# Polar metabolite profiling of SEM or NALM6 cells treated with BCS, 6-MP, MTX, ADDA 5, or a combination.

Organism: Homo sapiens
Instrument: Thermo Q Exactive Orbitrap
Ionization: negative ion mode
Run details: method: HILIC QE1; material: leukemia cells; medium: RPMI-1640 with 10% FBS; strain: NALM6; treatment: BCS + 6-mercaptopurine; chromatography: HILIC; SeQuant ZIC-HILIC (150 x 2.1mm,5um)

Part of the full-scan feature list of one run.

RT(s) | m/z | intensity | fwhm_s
154 | 222.982 | 1.3e6 | 5
154 | 338.100 | 1.2e6 | 10
154 | 290.061 | 1.0e6 | 5
154 | 378.041 | 9.4e5 | 5
154 | 236.068 | 9.1e5 | 6
154 | 245.972 | 8.7e5 | 4
154 | 393.041 | 8.5e5 | 10
154 | 392.057 | 8.5e5 | 5
154 | 183.013 | 8.4e5 | 35
154 | 242.177 | 7.6e5 | 5
154 | 86.025 | 7.2e5 | 13
154 | 385.035 | 7.1e5 | 5
154 | 362.046 | 6.8e5 | 4
154 | 476.078 | 6.6e5 | 10
154 | 98.025 | 6.6e5 | 24
154 | 356.045 | 6.5e5 | 5
154 | 231.078 | 6.5e5 | 5
154 | 223.073 | 6.3e5 | 5
154 | 519.070 | 6.2e5 | 8
154 | 523.086 | 6.1e5 | 16
154 | 261.088 | 6.1e5 | 5
154 | 607.155 | 5.9e5 | 6
154 | 461.042 | 5.6e5 | 5
154 | 211.098 | 5.5e5 | 8
154 | 223.036 | 5.4e5 | 4
154 | 233.057 | 5.3e5 | 5
154 | 143.071 | 5.0e5 | 14
154 | 82.030 | 4.9e5 | 5
154 | 251.068 | 4.8e5 | 5
154 | 386.085 | 4.7e5 | 5
154 | 260.530 | 4.5e5 | 5
154 | 320.071 | 4.4e5 | 5
154 | 662.982 | 4.3e5 | 5
155 | 74.025 | 6.7e5 | 32
157 | 237.052 | 5.5e6 | 3
157 | 272.050 | 3.1e6 | 3
160 | 290.991 | 6.3e6 | 6
160 | 272.050 | 4.5e6 | 5
160 | 449.013 | 4.0e6 | 6
160 | 265.029 | 3.9e6 | 7
160 | 138.002 | 3.8e6 | 8
160 | 310.003 | 3.6e6 | 6
160 | 309.019 | 3.3e6 | 6
160 | 306.986 | 3.2e6 | 6
160 | 295.040 | 3.2e6 | 6
160 | 205.062 | 3.0e6 | 6
160 | 306.020 | 3.0e6 | 5
160 | 426.955 | 2.9e6 | 4
160 | 545.045 | 2.9e6 | 6
160 | 235.073 | 2.8e6 | 3
160 | 353.100 | 2.7e6 | 13
160 | 164.989 | 2.7e6 | 8
160 | 250.018 | 2.6e6 | 8
160 | 410.961 | 2.5e6 | 6
160 | 284.024 | 2.3e6 | 3
160 | 165.031 | 2.1e6 | 13
160 | 522.083 | 2.0e6 | 12
160 | 245.972 | 2.0e6 | 3
160 | 392.987 | 2.0e6 | 7
160 | 275.068 | 1.9e6 | 4
160 | 222.982 | 1.7e6 | 5
160 | 416.096 | 1.7e6 | 4
160 | 150.039 | 1.7e6 | 8
160 | 226.018 | 1.7e6 | 6
160 | 620.041 | 1.6e6 | 10
160 | 293.078 | 1.6e6 | 6
160 | 236.068 | 1.4e6 | 6
160 | 257.982 | 1.3e6 | 6
160 | 185.969 | 1.2e6 | 6
160 | 577.089 | 1.2e6 | 10
160 | 229.959 | 1.2e6 | 7
160 | 166.015 | 1.0e6 | 40
160 | 605.971 | 1.0e6 | 4
160 | 263.068 | 9.8e5 | 4
160 | 219.041 | 9.1e5 | 22
160 | 177.067 | 9.0e5 | 6
160 | 223.036 | 8.6e5 | 6
160 | 207.041 | 8.5e5 | 8
160 | 242.177 | 8.4e5 | 6
160 | 150.002 | 8.3e5 | 6
160 | 119.025 | 8.2e5 | 8
160 | 226.036 | 8.1e5 | 4
160 | 323.089 | 8.0e5 | 6
160 | 398.969 | 7.6e5 | 4
160 | 265.083 | 7.5e5 | 6
160 | 389.076 | 7.5e5 | 4
160 | 151.040 | 7.1e5 | 6
160 | 245.057 | 6.8e5 | 6
160 | 198.004 | 6.7e5 | 14
160 | 350.009 | 6.2e5 | 6
160 | 216.993 | 6.0e5 | 6
160 | 305.078 | 5.7e5 | 5
160 | 557.045 | 5.6e5 | 6
160 | 548.063 | 5.6e5 | 6
160 | 444.977 | 5.6e5 | 4
160 | 309.073 | 5.5e5 | 5
160 | 139.023 | 5.4e5 | 13
160 | 210.041 | 5.4e5 | 6
160 | 253.083 | 5.3e5 | 5
160 | 316.040 | 5.3e5 | 6
160 | 351.084 | 5.1e5 | 14
160 | 411.112 | 4.8e5 | 5
160 | 249.088 | 4.8e5 | 10
160 | 692.992 | 4.6e5 | 10
160 | 636.036 | 4.6e5 | 6
160 | 297.019 | 4.5e5 | 5
160 | 415.007 | 4.3e5 | 6
160 | 259.055 | 4.3e5 | 5
160 | 403.964 | 4.2e5 | 8
162 | 179.046 | 5.2e6 | 22
162 | 183.995 | 5.2e6 | 8
162 | 147.057 | 5.0e6 | 8
162 | 171.999 | 3.4e6 | 11
162 | 136.040 | 2.5e6 | 13
162 | 191.046 | 2.4e6 | 8
162 | 122.044 | 2.3e6 | 8
162 | 185.003 | 2.3e6 | 11
162 | 195.078 | 1.9e6 | 6
162 | 168.013 | 1.8e6 | 22
162 | 195.041 | 1.7e6 | 19
162 | 126.012 | 1.6e6 | 6
162 | 175.051 | 8.3e5 | 13
162 | 192.054 | 7.7e5 | 21
162 | 200.998 | 7.4e5 | 34
162 | 101.061 | 5.0e5 | 19
162 | 169.008 | 4.8e5 | 8
162 | 381.956 | 4.8e5 | 11
162 | 381.962 | 4.7e5 | 8
162 | 136.028 | 4.4e5 | 8
163 | 110.991 | 5.4e6 | 8
163 | 261.937 | 1.2e6 | 5
163 | 358.022 | 8.1e5 | 8
166 | 265.029 | 4.6e6 | 3
166 | 245.972 | 4.6e6 | 3
166 | 310.003 | 4.3e6 | 3
166 | 295.040 | 3.3e6 | 3
166 | 91.022 | 3.1e6 | 10
166 | 309.019 | 3.0e6 | 3
166 | 237.052 | 2.9e6 | 3
166 | 392.987 | 2.9e6 | 3
166 | 290.991 | 2.8e6 | 3
166 | 253.047 | 2.7e6 | 3
166 | 337.992 | 2.7e6 | 3
166 | 259.031 | 2.7e6 | 3
166 | 545.046 | 2.4e6 | 3
166 | 250.018 | 2.4e6 | 4
166 | 490.882 | 2.3e6 | 10
166 | 443.095 | 2.2e6 | 3
166 | 399.943 | 2.1e6 | 3
166 | 522.084 | 2.1e6 | 3
166 | 468.019 | 2.1e6 | 10
166 | 410.961 | 1.8e6 | 3
166 | 266.013 | 1.7e6 | 4
166 | 226.018 | 1.5e6 | 16
166 | 340.954 | 1.4e6 | 4
166 | 272.051 | 1.4e6 | 3
166 | 422.998 | 1.4e6 | 3
166 | 283.265 | 1.3e6 | 3
166 | 379.007 | 1.3e6 | 3
166 | 352.991 | 1.3e6 | 10
166 | 235.073 | 1.2e6 | 3
166 | 210.060 | 1.0e6 | 13
166 | 236.068 | 9.5e5 | 3
166 | 350.046 | 9.2e5 | 10
166 | 233.972 | 9.0e5 | 5
166 | 261.937 | 8.5e5 | 3
166 | 466.093 | 8.2e5 | 4
166 | 153.031 | 7.5e5 | 26
166 | 358.023 | 7.4e5 | 3
166 | 450.016 | 7.4e5 | 10
166 | 129.056 | 7.4e5 | 22
166 | 87.009 | 7.0e5 | 38
166 | 371.110 | 6.3e5 | 4
166 | 520.013 | 6.3e5 | 4
166 | 113.025 | 6.3e5 | 11
166 | 223.073 | 6.2e5 | 4
166 | 392.111 | 5.5e5 | 4
166 | 563.020 | 5.2e5 | 3
166 | 379.096 | 4.9e5 | 4
166 | 379.025 | 4.9e5 | 7
166 | 650.041 | 4.8e5 | 8
166 | 251.027 | 4.8e5 | 11
166 | 295.094 | 4.8e5 | 8
166 | 321.985 | 4.7e5 | 4
166 | 533.993 | 4.7e5 | 3
166 | 234.089 | 4.6e5 | 4
166 | 244.047 | 4.5e5 | 4
170 | 98.025 | 5.1e5 | 8
171 | 83.025 | 1.1e6 | 43
173 | 366.970 | 5.9e6 | 8
173 | 128.035 | 5.2e6 | 43
173 | 413.943 | 4.9e6 | 6
173 | 121.030 | 4.5e6 | 21
173 | 441.079 | 2.4e6 | 9
173 | 392.987 | 2.2e6 | 10
173 | 380.057 | 1.9e6 | 13
173 | 144.030 | 1.7e6 | 11
173 | 443.095 | 1.6e6 | 9
173 | 322.981 | 1.6e6 | 10
173 | 293.176 | 1.1e6 | 5
